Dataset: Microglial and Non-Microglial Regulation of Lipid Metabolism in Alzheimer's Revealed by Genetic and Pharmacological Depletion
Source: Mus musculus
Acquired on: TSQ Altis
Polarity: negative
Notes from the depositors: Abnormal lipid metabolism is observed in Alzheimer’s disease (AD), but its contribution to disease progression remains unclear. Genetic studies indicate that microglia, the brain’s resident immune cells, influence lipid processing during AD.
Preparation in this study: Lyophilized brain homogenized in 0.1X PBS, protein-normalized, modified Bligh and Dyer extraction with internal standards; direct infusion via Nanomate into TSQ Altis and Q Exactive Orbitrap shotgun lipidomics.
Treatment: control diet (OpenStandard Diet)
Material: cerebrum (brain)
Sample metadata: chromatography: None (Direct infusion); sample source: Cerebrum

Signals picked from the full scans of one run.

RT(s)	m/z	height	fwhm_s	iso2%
39	816.5	1.1e5	14	-
39	884.7	7.8e4	9	-
39	611.3	6.9e4	3	-
39	634.2	5.5e4	15	-
39	851.9	5.2e4	6	-
39	972.7	5.1e4	7	-
39	803.1	5.1e4	6	-
39	826.4	4.6e4	4	-
39	650.6	4.4e4	4	-
39	942.1	3.8e4	9	-
39	970.2	3.6e4	7	-
40	863.4	8.3e4	6	-
40	718.9	7.2e4	7	-
40	947.7	5.6e4	4	-
40	719.8	5.4e4	6	-
40	667.6	4.8e4	7	-
40	629.3	4.5e4	5	-
40	954.9	3.9e4	6	-
40	988.5	3.9e4	14	-
40	981.8	3.8e4	15	-
40	990.6	3.5e4	8	-
40	893.2	3.4e4	7	-
40	931.7	3.0e4	11	-
41	798.9	7.0e4	4	-
41	656.5	6.7e4	10	-
41	683.1	6.3e4	11	-
41	814.1	5.1e4	11	-
41	869.8	4.8e4	18	-
41	831.0	4.3e4	6	-
41	908.8	4.2e4	16	-
41	956.8	3.2e4	7	-
42	845.6	8.4e4	4	-
42	647.3	6.2e4	7	-
42	649.2	4.8e4	12	-
42	786.2	4.4e4	6	-
42	701.0	9.0e4	11	-
42	868.4	7.3e4	5	-
42	741.8	7.0e4	5	-
42	621.0	6.2e4	10	-
42	674.1	6.1e4	9	-
